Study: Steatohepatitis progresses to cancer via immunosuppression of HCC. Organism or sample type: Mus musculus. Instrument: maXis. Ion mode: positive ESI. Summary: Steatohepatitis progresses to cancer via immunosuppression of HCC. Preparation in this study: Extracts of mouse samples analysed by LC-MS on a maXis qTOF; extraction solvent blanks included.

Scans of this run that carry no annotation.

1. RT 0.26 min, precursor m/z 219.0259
idx,ProductMz,RelativeIntensity
1,209.042,6
2,189.026,8
3,178.021,7
4,177.022,87
5,173.026,16
6,165.023,12
7,161.028,17
8,161.003,6
9,160.093,11
10,159.012,49
11,155.018,17
12,153.001,6
13,149.011,7
14,148.013,17
15,147.013,100
16,144.020,6
17,143.018,10
18,141.003,5
19,131.018,11
20,129.003,41
21,126.024,6
22,125.985,5

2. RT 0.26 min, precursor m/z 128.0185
idx,ProductMz,RelativeIntensity
1,128.018,100
2,123.015,5
3,119.031,3
4,118.038,4
5,117.128,1
6,116.974,2
7,110.009,30
8,105.030,2
9,105.003,15
10,102.035,3
11,101.026,2
12,100.025,11
13,86.990,5
14,84.081,2
15,82.010,2

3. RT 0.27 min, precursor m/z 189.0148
idx,ProductMz,RelativeIntensity
1,189.015,100
2,186.046,3
3,184.013,7
4,179.039,4
5,172.998,3
6,171.147,5
7,170.049,3
8,165.020,5
9,162.027,8
10,161.029,3
11,160.044,6
12,159.105,4
13,155.029,4
14,144.034,5
15,143.030,3
16,142.081,4
17,142.035,6
18,137.028,4
19,125.985,4
20,114.066,5
21,100.077,5
22,84.043,3

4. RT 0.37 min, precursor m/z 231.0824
idx,ProductMz,RelativeIntensity
1,231.082,100
2,215.996,4
3,215.104,6
4,214.107,4
5,197.044,4
6,196.106,4
7,190.969,3
8,189.120,3
9,180.065,3
10,176.056,4
11,171.065,3
12,165.041,4
13,162.967,7
14,161.027,5
15,158.011,4
16,142.123,3
17,140.985,4
18,139.999,3
19,132.101,4
20,128.068,4
21,114.062,6
22,100.073,4

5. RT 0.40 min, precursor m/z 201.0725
idx,ProductMz,RelativeIntensity
1,201.073,100
2,187.038,11
3,186.074,10
4,183.078,9
5,182.050,12
6,177.117,11
7,175.009,11
8,173.981,11
9,173.130,13
10,165.098,10
11,165.039,22
12,158.117,10
13,156.146,18
14,156.099,15
15,150.001,14
16,147.970,12
17,131.951,10
18,130.084,9
19,128.019,19
20,127.015,14
21,115.041,9
22,114.073,10

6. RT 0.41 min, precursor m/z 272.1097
idx,ProductMz,RelativeIntensity
1,272.108,100
2,270.286,14
3,254.107,10
4,253.067,11
5,243.083,10
6,234.069,13
7,231.086,11
8,227.068,8
9,227.022,10
10,226.998,8
11,213.038,9
12,209.119,8
13,188.969,11
14,182.118,9
15,166.059,13
16,140.036,7
17,132.071,9
18,130.083,11
19,128.076,10
20,114.065,16
21,104.055,9
22,83.052,11

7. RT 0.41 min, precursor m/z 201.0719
idx,ProductMz,RelativeIntensity
1,201.073,100
2,189.009,13
3,180.037,12
4,178.093,13
5,177.061,10
6,173.127,13
7,169.122,16
8,156.064,20
9,155.979,10
10,155.068,11
11,154.097,11
12,152.080,11
13,152.046,12
14,139.041,12
15,138.129,13
16,129.992,11
17,127.018,11
18,125.056,13
19,116.987,11
20,103.023,10
21,90.076,10
22,87.959,12

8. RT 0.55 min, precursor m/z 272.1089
idx,ProductMz,RelativeIntensity
1,272.106,100
2,264.021,8
3,258.005,12
4,255.134,7
5,254.043,8
6,253.197,7
7,253.114,8
8,230.999,9
9,225.090,7
10,224.008,8
11,207.061,11
12,206.961,9
13,200.125,10
14,199.005,7
15,194.089,9
16,165.070,7
17,163.083,8
18,161.984,7
19,156.071,9
20,141.961,8
21,124.076,9
22,115.088,12

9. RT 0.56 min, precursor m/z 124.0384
idx,ProductMz,RelativeIntensity
1,124.039,100
2,106.050,13

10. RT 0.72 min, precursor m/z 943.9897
idx,ProductMz,RelativeIntensity
1,943.992,100
2,905.927,6
3,839.565,6
4,766.094,10
5,736.436,7
6,707.153,7
7,649.560,8
8,645.888,10
9,618.576,9
10,612.540,6
11,543.150,6
12,542.974,8
13,533.470,6
14,497.046,7
15,490.505,6
16,477.927,6
17,434.220,8
18,405.210,8
19,363.964,6
20,319.994,7
21,292.052,8
22,200.038,8

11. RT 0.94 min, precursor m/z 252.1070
idx,ProductMz,RelativeIntensity
1,240.033,10
2,235.129,6
3,234.084,7
4,229.992,6
5,217.063,10
6,211.143,6
7,206.117,6
8,205.088,8
9,204.090,8
10,191.036,6
11,173.976,7
12,170.080,6
13,167.034,7
14,164.980,6
15,151.094,6
16,149.064,6
17,141.037,8
18,137.066,19
19,137.044,52
20,136.061,100
21,123.082,9
22,120.080,8

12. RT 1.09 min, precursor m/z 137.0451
idx,ProductMz,RelativeIntensity
1,137.044,100
2,118.944,8
3,100.010,8

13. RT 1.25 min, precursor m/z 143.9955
idx,ProductMz,RelativeIntensity
1,143.997,28
2,122.021,6
3,120.982,5
4,116.989,14
5,102.971,14
6,98.975,21
7,95.014,12
8,84.961,100

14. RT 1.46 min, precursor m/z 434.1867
idx,ProductMz,RelativeIntensity
1,434.186,100
2,371.052,6
3,351.287,6
4,331.017,5
5,323.152,5
6,319.179,5
7,319.084,5
8,313.214,5
9,299.001,5
10,270.988,5
11,262.974,5
12,236.089,7
13,210.070,5
14,201.065,14
15,182.127,5
16,169.096,5
17,159.040,6
18,158.078,5
19,156.140,7
20,149.023,5
21,127.082,6
22,124.994,7

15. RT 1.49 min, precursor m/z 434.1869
idx,ProductMz,RelativeIntensity
1,434.184,100
2,387.968,9
3,366.988,8
4,353.174,11
5,316.216,8
6,308.205,12
7,301.168,9
8,296.059,11
9,294.051,14
10,273.145,9
11,255.071,8
12,252.081,8
13,232.151,11
14,222.162,16
15,221.082,9
16,209.965,9
17,208.030,8
18,205.070,8
19,201.064,12
20,169.099,10
21,167.019,11
22,153.006,10

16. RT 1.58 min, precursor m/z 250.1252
idx,ProductMz,RelativeIntensity
1,234.123,17
2,232.055,9
3,231.074,21
4,221.127,13
5,209.930,11
6,204.087,100
7,192.062,9
8,191.077,12
9,188.073,11
10,187.085,11
11,186.096,11
12,179.152,11
13,147.107,8
14,144.067,89
15,138.054,23
16,137.035,11
17,136.076,19
18,127.060,10
19,126.052,31
20,98.056,10
21,96.034,11
22,84.043,49

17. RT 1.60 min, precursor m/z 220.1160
idx,ProductMz,RelativeIntensity
1,220.114,100
2,207.997,7
3,202.103,18
4,201.117,10
5,199.996,10
6,193.002,8
7,184.096,6
8,184.073,7
9,179.120,7
10,176.116,8
11,175.114,6
12,174.148,6
13,159.079,5
14,147.114,5
15,144.044,9
16,135.020,6
17,133.030,7
18,124.076,10
19,115.041,7
20,114.068,10
21,103.075,5
22,90.056,29

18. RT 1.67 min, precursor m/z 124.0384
idx,ProductMz,RelativeIntensity
1,124.038,100
2,80.051,14

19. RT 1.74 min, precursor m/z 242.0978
idx,ProductMz,RelativeIntensity
1,242.096,100
2,240.044,5
3,233.121,4
4,223.107,9
5,218.047,5
6,215.020,4
7,214.091,4
8,206.039,6
9,198.125,4
10,188.064,4
11,185.141,5
12,177.957,5
13,166.071,5
14,157.093,5
15,139.045,5
16,137.062,5
17,128.071,4
18,127.051,17
19,126.079,5
20,111.050,4
21,110.060,4
22,84.046,4

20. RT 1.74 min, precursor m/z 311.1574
idx,ProductMz,RelativeIntensity
1,311.157,100
2,309.149,22
3,309.101,19
4,295.137,13
5,294.134,14
6,291.142,14
7,268.141,10
8,250.136,10
9,240.087,12
10,226.017,10
11,213.125,13
12,198.124,9
13,197.123,11
14,188.067,16
15,178.071,10
16,165.057,14
17,140.069,18
18,140.036,9
19,130.084,22
20,116.069,15
21,86.096,12
22,84.081,11

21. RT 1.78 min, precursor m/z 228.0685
idx,ProductMz,RelativeIntensity
1,228.066,100
2,212.091,53
3,210.068,16
4,209.094,17
5,202.187,12
6,200.056,11
7,196.113,11
8,195.109,15
9,193.064,16
10,191.083,16
11,184.098,29
12,183.112,31
13,182.092,12
14,169.055,13
15,147.113,12
16,133.032,65
17,121.029,12
18,112.051,11
19,111.059,11
20,98.032,12
21,88.086,13
22,85.068,12

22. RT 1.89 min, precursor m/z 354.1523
idx,ProductMz,RelativeIntensity
1,354.150,100
2,352.181,43
3,339.102,26
4,338.151,26
5,337.143,40
6,336.177,23
7,335.130,35
8,335.061,22
9,334.140,26
10,291.107,22
11,289.124,26
12,270.165,24
13,225.091,26
14,224.088,70
15,185.091,23
16,182.082,21
17,180.082,26
18,170.079,21
19,156.079,24
20,152.071,35
21,147.057,65
22,120.080,27

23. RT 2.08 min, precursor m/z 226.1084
idx,ProductMz,RelativeIntensity
1,218.102,35
2,210.050,34
3,209.091,62
4,207.102,87
5,204.012,34
6,197.130,50
7,181.142,73
8,181.124,36
9,177.057,37
10,176.084,36
11,170.043,40
12,148.078,44
13,147.112,35
14,147.061,35
15,142.046,34
16,136.072,56
17,126.055,100
18,125.056,37
19,121.033,46
20,117.037,46
21,116.073,49
22,84.080,64

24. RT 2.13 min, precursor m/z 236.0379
idx,ProductMz,RelativeIntensity
1,236.035,100
2,233.099,14
3,231.981,15
4,221.021,38
5,217.073,22
6,212.013,14
7,210.043,16
8,208.004,19
9,204.021,28
10,189.992,19
11,179.119,15
12,163.055,38
13,162.054,95
14,161.045,14
15,160.076,20
16,152.029,18
17,148.038,15
18,129.071,14
19,120.085,14
20,117.069,16
21,110.084,18
22,84.078,13

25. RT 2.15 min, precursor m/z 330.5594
idx,ProductMz,RelativeIntensity
1,300.033,8
2,283.028,6
3,282.026,46
4,264.017,18
5,256.045,10
6,254.033,9
7,246.006,10
8,238.038,9
9,228.054,5
10,220.024,8
11,209.064,6
12,208.059,36
13,202.015,14
14,192.031,9
15,190.046,19
16,186.064,5
17,163.057,8
18,162.054,100
19,159.083,5
20,144.044,6
21,124.038,5
22,116.069,5

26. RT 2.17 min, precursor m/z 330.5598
idx,ProductMz,RelativeIntensity
1,311.067,10
2,310.177,9
3,300.037,12
4,288.097,9
5,282.026,86
6,264.018,19
7,256.047,25
8,254.029,12
9,238.036,10
10,236.035,12
11,210.045,34
12,209.063,11
13,208.060,52
14,202.014,9
15,201.132,10
16,192.035,18
17,190.053,25
18,162.080,10
19,162.054,100
20,134.061,11
21,126.090,9
22,84.082,9

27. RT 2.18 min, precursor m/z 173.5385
idx,ProductMz,RelativeIntensity
1,171.034,21
2,170.017,73
3,167.839,10
4,162.031,85
5,161.045,39
6,161.010,100
7,156.133,10
8,155.104,13
9,152.008,11
10,150.118,9
11,150.014,27
12,148.039,40
13,147.013,33
14,138.164,9
15,137.094,9
16,133.928,15
17,131.971,22
18,129.005,9
19,127.982,20
20,123.118,12
21,123.044,8
22,113.961,24

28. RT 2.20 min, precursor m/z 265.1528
idx,ProductMz,RelativeIntensity
1,265.149,100
2,243.161,18
3,229.103,18
4,213.121,15
5,193.168,17
6,192.031,23
7,185.118,18
8,180.063,15
9,176.082,15
10,172.870,18
11,170.053,15
12,168.137,17
13,166.087,30
14,161.048,21
15,143.121,17
16,140.071,15
17,138.097,15
18,138.061,25
19,137.833,18
20,136.073,14
21,121.083,27
22,116.071,22

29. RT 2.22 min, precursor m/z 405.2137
idx,ProductMz,RelativeIntensity
1,405.216,74
2,403.251,8
3,403.202,7
4,403.151,6
5,396.689,5
6,389.186,6
7,373.120,5
8,282.042,5
9,257.189,13
10,249.157,6
11,203.087,5
12,199.086,5
13,194.081,6
14,183.190,7
15,182.053,6
16,155.123,5
17,154.090,5
18,132.084,100
19,120.079,7
20,119.048,5
21,86.097,9
22,84.083,6

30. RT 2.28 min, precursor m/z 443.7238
idx,ProductMz,RelativeIntensity
1,443.718,100
2,442.198,26
3,441.248,31
4,441.206,35
5,435.216,21
6,434.212,38
7,426.152,24
8,415.211,20
9,367.652,21
10,350.198,21
11,315.131,50
12,309.077,21
13,269.126,26
14,254.118,28
15,249.120,30
16,237.123,21
17,226.080,31
18,189.087,30
19,184.084,20
20,173.128,27
21,120.081,34
22,119.074,28

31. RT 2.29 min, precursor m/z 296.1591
idx,ProductMz,RelativeIntensity
1,296.160,100
2,294.226,21
3,287.159,22
4,280.159,17
5,279.160,19
6,278.129,21
7,277.840,20
8,265.060,15
9,257.072,21
10,231.090,19
11,226.136,16
12,210.086,22
13,200.976,17
14,182.076,43
15,162.098,16
16,148.105,16
17,130.086,21
18,130.065,17
19,123.052,15
20,120.080,21
21,116.072,16
22,86.097,27

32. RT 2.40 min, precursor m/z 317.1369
idx,ProductMz,RelativeIntensity
1,315.147,22
2,304.081,18
3,300.130,26
4,299.123,48
5,298.069,13
6,270.147,15
7,267.136,13
8,267.031,19
9,266.026,19
10,250.115,14
11,199.081,14
12,177.057,13
13,175.075,100
14,170.065,13
15,163.079,14
16,149.063,16
17,136.084,17
18,130.087,14
19,124.038,24
20,123.047,47
21,115.068,22
22,114.068,62

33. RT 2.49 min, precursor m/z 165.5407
idx,ProductMz,RelativeIntensity
1,163.044,12
2,162.008,14
3,154.033,35
4,153.015,100
5,146.059,5
6,145.053,8
7,142.974,6
8,142.132,16
9,141.979,11
10,137.964,6
11,137.098,14
12,133.048,14
13,132.042,44
14,131.973,7
15,131.909,6
16,130.059,12
17,130.014,10
18,128.045,14
19,125.990,18
20,84.960,18

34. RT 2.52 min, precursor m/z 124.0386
idx,ProductMz,RelativeIntensity
1,124.038,100
2,78.034,4

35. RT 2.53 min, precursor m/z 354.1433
idx,ProductMz,RelativeIntensity
1,352.216,40
2,352.175,57
3,352.138,35
4,343.102,28
5,337.177,31
6,308.151,27
7,281.128,54
8,267.111,28
9,263.122,32
10,254.115,33
11,241.086,33
12,225.081,36
13,224.081,28
14,180.084,30
15,177.038,33
16,163.084,52
17,160.077,40
18,152.070,67
19,151.080,27
20,150.054,100
21,146.057,30
22,130.069,38

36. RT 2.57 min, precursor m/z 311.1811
idx,ProductMz,RelativeIntensity
1,311.181,100
2,309.189,7
3,309.125,3
4,303.126,3
5,293.173,4
6,283.777,3
7,249.167,3
8,246.123,3
9,239.055,3
10,234.127,3
11,212.118,3
12,194.050,3
13,193.124,4
14,181.081,4
15,173.139,3
16,152.075,3
17,145.049,3
18,143.106,4
19,139.063,3
20,133.102,3
21,97.104,3
22,81.071,4

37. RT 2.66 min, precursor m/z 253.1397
idx,ProductMz,RelativeIntensity
1,253.141,100
2,241.142,13
3,239.051,7
4,236.038,6
5,235.169,8
6,234.065,7
7,230.137,8
8,223.166,8
9,219.139,7
10,207.145,7
11,203.099,8
12,175.154,7
13,169.083,7
14,166.090,9
15,166.042,7
16,163.098,6
17,137.052,7
18,132.996,8
19,131.051,9
20,123.040,9
21,115.073,7
22,81.874,8

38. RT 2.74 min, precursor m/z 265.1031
idx,ProductMz,RelativeIntensity
1,265.102,100
2,245.762,5
3,242.035,4
4,231.145,3
5,220.112,4
6,219.151,5
7,218.129,5
8,217.080,4
9,210.115,4
10,200.094,4
11,185.120,4
12,182.159,4
13,172.122,4
14,163.079,4
15,147.075,4
16,143.084,5
17,133.087,3
18,122.072,4
19,120.079,4
20,114.064,5
21,100.076,4
22,84.073,3

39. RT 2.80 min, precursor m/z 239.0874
idx,ProductMz,RelativeIntensity
1,239.088,100
2,221.146,12
3,221.093,6
4,216.012,6
5,213.029,8
6,211.113,12
7,210.919,8
8,207.032,5
9,206.123,6
10,206.067,6
11,203.002,7
12,192.030,6
13,178.097,7
14,177.974,6
15,177.158,6
16,175.110,11
17,156.086,7
18,128.983,6
19,114.065,5
20,93.070,6
21,84.083,9
22,79.055,7

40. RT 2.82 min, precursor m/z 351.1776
idx,ProductMz,RelativeIntensity
1,349.231,12
2,349.178,22
3,349.135,41
4,333.124,13
5,274.117,20
6,266.147,13
7,249.146,26
8,248.136,100
9,243.147,37
10,238.070,12
11,216.128,15
12,215.137,12
13,211.120,12
14,211.081,14
15,202.117,16
16,199.115,14
17,161.044,13
18,156.104,11
19,145.046,17
20,143.091,23
21,115.058,12
22,81.070,16

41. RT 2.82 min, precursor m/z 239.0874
idx,ProductMz,RelativeIntensity
1,239.088,100
2,233.050,8
3,232.129,8
4,226.051,6
5,221.099,5
6,220.044,5
7,200.056,6
8,193.032,7
9,188.068,6
10,182.045,5
11,181.044,6
12,179.068,8
13,173.054,6
14,166.083,5
15,150.076,8
16,133.099,6
17,133.030,5
18,132.065,4
19,126.054,4
20,121.070,5
21,114.062,7
22,85.066,6

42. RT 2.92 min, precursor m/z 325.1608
idx,ProductMz,RelativeIntensity
1,325.159,100
2,323.196,33
3,323.125,19
4,313.042,16
5,307.152,23
6,305.115,18
7,304.115,14
8,292.118,15
9,290.139,20
10,279.066,16
11,273.057,15
12,264.169,18
13,263.160,49
14,250.109,15
15,229.111,14
16,209.093,15
17,194.122,14
18,191.108,13
19,182.082,14
20,151.070,15
21,149.110,25
22,126.092,25

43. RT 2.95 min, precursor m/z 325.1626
idx,ProductMz,RelativeIntensity
1,325.162,100
2,323.187,36
3,323.125,22
4,315.163,13
5,312.046,13
6,308.155,13
7,307.155,18
8,306.133,13
9,289.152,19
10,284.066,15
11,263.158,26
12,263.135,13
13,256.134,14
14,244.077,14
15,230.146,13
16,222.108,16
17,212.097,14
18,136.073,14
19,136.061,16
20,131.085,19
21,129.094,13
22,85.068,13

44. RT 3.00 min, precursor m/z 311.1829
idx,ProductMz,RelativeIntensity
1,311.182,100
2,309.209,14
3,309.129,16
4,305.331,9
5,297.139,10
6,295.134,10
7,289.134,9
8,286.147,9
9,280.198,8
10,280.126,11
11,265.254,14
12,234.150,11
13,231.103,8
14,216.067,8
15,202.017,11
16,194.993,15
17,181.076,11
18,175.099,8
19,147.092,9
20,145.106,8
21,95.086,8
22,94.068,9

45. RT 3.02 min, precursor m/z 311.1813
idx,ProductMz,RelativeIntensity
1,311.182,100
2,309.185,24
3,309.167,20
4,300.670,13
5,295.118,12
6,289.072,12
7,283.820,15
8,263.110,13
9,246.004,14
10,221.101,16
11,206.113,12
12,195.029,15
13,164.069,13
14,159.097,18
15,157.101,14
16,153.127,13
17,151.114,12
18,147.096,14
19,144.873,16
20,135.118,15
21,120.080,15
22,116.070,15

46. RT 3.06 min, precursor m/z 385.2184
idx,ProductMz,RelativeIntensity
1,385.214,100
2,383.201,33
3,367.223,14
4,367.169,14
5,365.192,84
6,359.177,14
7,355.162,14
8,347.184,25
9,341.114,15
10,329.196,14
11,311.189,16
12,302.122,15
13,301.196,14
14,300.167,16
15,297.104,20
16,241.072,15
17,226.152,18
18,194.050,18
19,182.046,14
20,165.022,14
21,156.074,14
22,96.042,14

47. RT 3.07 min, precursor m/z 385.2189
idx,ProductMz,RelativeIntensity
1,385.216,100
2,383.205,24
3,373.180,13
4,366.199,22
5,365.126,17
6,347.182,41
7,345.134,15
8,330.179,22
9,323.113,26
10,316.125,14
11,301.174,21
12,283.168,14
13,281.072,14
14,265.156,17
15,231.131,14
16,215.082,34
17,203.097,12
18,194.055,19
19,152.058,14
20,139.079,11
21,133.105,12
22,125.058,12

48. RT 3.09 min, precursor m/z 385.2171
idx,ProductMz,RelativeIntensity
1,385.217,100
2,383.199,12
3,369.151,12
4,365.191,24
5,348.191,12
6,333.079,8
7,314.128,8
8,313.084,10
9,309.098,9
10,303.003,8
11,301.175,10
12,286.150,10
13,279.112,8
14,221.125,8
15,216.085,8
16,194.077,8
17,170.159,10
18,166.068,12
19,162.054,8
20,155.997,7
21,121.095,9
22,85.088,7

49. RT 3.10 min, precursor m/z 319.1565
idx,ProductMz,RelativeIntensity
1,317.152,40
2,317.075,47
3,301.241,45
4,301.149,43
5,299.173,38
6,290.827,69
7,290.124,58
8,283.136,57
9,270.123,36
10,241.092,42
11,191.073,39
12,188.091,58
13,183.098,56
14,175.072,40
15,173.128,100
16,171.048,36
17,149.057,39
18,136.115,41
19,136.073,33
20,124.074,42
21,123.043,84
22,99.042,33

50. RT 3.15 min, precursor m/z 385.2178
idx,ProductMz,RelativeIntensity
1,385.215,100
2,383.198,19
3,383.171,20
4,377.058,8
5,368.192,18
6,360.665,10
7,316.122,14
8,308.189,10
9,277.147,12
10,268.120,10
11,259.137,16
12,254.153,8
13,239.110,10
14,185.110,8
15,183.095,8
16,175.151,8
17,175.016,8
18,172.999,9
19,159.087,16
20,147.112,10
21,130.047,9
22,108.089,8

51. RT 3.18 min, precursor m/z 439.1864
idx,ProductMz,RelativeIntensity
1,439.192,100
2,437.246,26
3,437.225,20
4,437.172,30
5,427.713,16
6,422.162,33
7,418.176,13
8,393.687,13
9,382.802,13
10,364.156,13
11,340.177,15
12,336.112,13
13,324.097,15
14,313.120,13
15,299.083,13
16,288.159,14
17,281.103,15
18,256.059,27
19,212.103,14
20,201.053,22
21,178.050,15
22,113.919,16

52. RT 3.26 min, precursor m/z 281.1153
idx,ProductMz,RelativeIntensity
1,281.116,100
2,264.114,14
3,263.100,22
4,250.138,8
5,248.105,7
6,245.094,8
7,229.168,7
8,221.097,7
9,219.080,12
10,214.074,9
11,203.083,12
12,193.140,9
13,188.083,9
14,170.068,10
15,161.060,13
16,150.060,8
17,146.063,7
18,145.066,17
19,133.065,19
20,121.032,11
21,120.079,7
22,107.051,15

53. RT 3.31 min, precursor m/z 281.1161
idx,ProductMz,RelativeIntensity
1,281.113,100
2,279.162,29
3,247.133,33
4,244.149,19
5,240.158,16
6,239.113,16
7,232.075,15
8,206.009,14
9,187.078,24
10,171.115,13
11,165.109,17
12,156.128,18
13,146.049,17
14,145.062,20
15,133.064,22
16,130.065,14
17,124.082,18
18,123.114,17
19,116.073,16
20,114.064,14
21,86.094,13
22,83.087,15

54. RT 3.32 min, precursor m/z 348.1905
idx,ProductMz,RelativeIntensity
1,348.191,100
2,346.241,14
3,332.913,11
4,331.192,10
5,319.091,11
6,313.665,11
7,310.092,17
8,305.206,29
9,304.202,58
10,286.187,34
11,285.195,10
12,267.172,15
13,261.102,21
14,259.104,12
15,201.093,13
16,181.019,10
17,174.101,16
18,156.081,17
19,147.114,11
20,139.080,15
21,121.029,11
22,114.040,11

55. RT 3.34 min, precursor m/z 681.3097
idx,ProductMz,RelativeIntensity
1,679.365,27
2,679.268,28
3,678.229,20
4,635.271,41
5,591.296,23
6,587.278,19
7,549.895,21
8,540.225,49
9,523.139,26
10,497.245,37
11,496.245,100
12,432.184,24
13,384.160,22
14,313.120,23
15,312.201,22
16,305.150,25
17,287.142,21
18,272.095,20
19,255.163,18
20,213.069,21
21,140.071,24
22,84.084,18

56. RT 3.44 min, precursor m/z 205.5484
idx,ProductMz,RelativeIntensity
1,203.045,96
2,203.002,10
3,196.035,13
4,194.040,100
5,189.039,9
6,186.041,9
7,185.039,45
8,182.138,9
9,181.144,11
10,180.040,29
11,173.032,9
12,172.045,9
13,171.036,18
14,166.045,10
15,158.145,12
16,156.972,10
17,153.029,10
18,152.039,9
19,147.082,9
20,141.064,10
21,128.028,10
22,94.044,13

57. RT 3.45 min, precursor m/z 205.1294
idx,ProductMz,RelativeIntensity
1,205.128,83
2,203.046,100
3,202.072,6
4,196.131,11
5,195.036,7
6,194.248,6
7,194.039,57
8,189.055,8
9,189.035,7
10,185.036,25
11,182.045,14
12,180.044,11
13,178.120,25
14,171.039,7
15,162.032,7
16,159.111,6
17,149.060,6
18,140.985,7
19,140.039,7
20,133.089,6
21,119.047,10
22,107.050,15

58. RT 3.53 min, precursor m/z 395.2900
idx,ProductMz,RelativeIntensity
1,395.285,100
2,393.728,19
3,393.227,63
4,384.695,17
5,377.270,42
6,377.196,20
7,375.179,24
8,373.125,18
9,371.136,16
10,359.261,18
11,357.728,17
12,331.717,20
13,321.239,27
14,273.106,19
15,261.172,22
16,226.048,17
17,219.097,16
18,213.122,34
19,212.166,22
20,162.095,20
21,132.102,16
22,110.074,20

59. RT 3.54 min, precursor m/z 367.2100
idx,ProductMz,RelativeIntensity
1,367.207,100
2,365.195,28
3,350.206,14
4,349.198,20
5,349.125,12
6,347.178,14
7,345.124,16
8,340.080,14
9,339.216,18
10,331.191,12
11,330.138,17
12,303.198,19
13,297.111,13
14,288.150,13
15,285.186,16
16,235.114,16
17,205.148,12
18,203.107,15
19,176.108,17
20,133.066,15
21,127.074,12
22,95.083,15

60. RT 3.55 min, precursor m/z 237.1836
idx,ProductMz,RelativeIntensity
1,237.181,100
2,230.124,8
3,226.776,8
4,214.900,12
5,214.072,11
6,204.146,8
7,202.104,11
8,201.096,15
9,201.057,15
10,196.078,9
11,193.108,11
12,184.111,8
13,177.156,12
14,174.135,8
15,174.050,8
16,162.060,9
17,148.107,8
18,137.134,12
19,128.992,9
20,123.117,17
21,121.107,8
22,95.087,20
